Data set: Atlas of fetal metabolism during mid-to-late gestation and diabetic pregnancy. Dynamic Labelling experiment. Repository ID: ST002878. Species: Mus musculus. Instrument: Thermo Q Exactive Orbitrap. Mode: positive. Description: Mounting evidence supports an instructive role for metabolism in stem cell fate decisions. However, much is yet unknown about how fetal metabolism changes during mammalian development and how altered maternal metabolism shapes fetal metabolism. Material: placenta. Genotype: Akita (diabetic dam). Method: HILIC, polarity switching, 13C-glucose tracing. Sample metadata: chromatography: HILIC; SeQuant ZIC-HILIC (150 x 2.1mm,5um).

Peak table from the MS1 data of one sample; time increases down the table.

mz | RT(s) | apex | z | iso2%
128.9625 | 1394 | 5.6e3 | - | -
352.8986 | 1394 | 5.1e3 | - | -
127.0502 | 1394 | 3.9e3 | - | -
680.4776 | 1397 | 6.2e4 | 1 | -
341.3512 | 1397 | 1.3e4 | - | -
158.0958 | 1397 | 1.1e4 | - | -
122.0600 | 1397 | 9.2e3 | - | -
602.2181 | 1397 | 3.3e3 | - | -
361.1447 | 1397 | 3.2e3 | - | -
246.2417 | 1401 | 5.4e4 | 1 | -
274.2728 | 1401 | 5.1e4 | - | -
216.0657 | 1401 | 3.5e4 | - | -
685.4327 | 1401 | 2.3e4 | 1 | -
369.3823 | 1401 | 1.2e4 | - | -
285.2889 | 1401 | 8.3e3 | - | -
144.0805 | 1401 | 8.1e3 | - | -
409.1422 | 1401 | 8.1e3 | - | -
387.1602 | 1401 | 5.5e3 | - | -
73.7161 | 1401 | 4.3e3 | - | -
97.0762 | 1401 | 4.1e3 | - | -
398.8833 | 1401 | 3.6e3 | - | -
484.8936 | 1401 | 3.5e3 | - | -
184.0633 | 1401 | 3.3e3 | - | -
202.9453 | 1401 | 3.2e3 | - | -
176.0347 | 1401 | 3.2e3 | - | -
168.0684 | 1404 | 5.7e4 | 1 | -
90.0916 | 1404 | 4.1e4 | - | -
218.2107 | 1404 | 2.2e4 | - | -
313.3199 | 1404 | 1.7e4 | - | -
145.0755 | 1404 | 1.5e4 | - | -
154.0525 | 1404 | 9.8e3 | - | -
427.1525 | 1404 | 4.2e3 | - | -
128.9642 | 1404 | 3.9e3 | - | -
168.9380 | 1404 | 3.1e3 | - | -
88.0396 | 1404 | 3.1e3 | - | -
73.0652 | 1404 | 2.9e3 | - | -
130.0648 | 1404 | 2.8e3 | - | -
512.5015 | 1408 | 4.9e3 | - | -
383.1264 | 1408 | 4.3e3 | - | -
128.9699 | 1408 | 3.7e3 | - | -
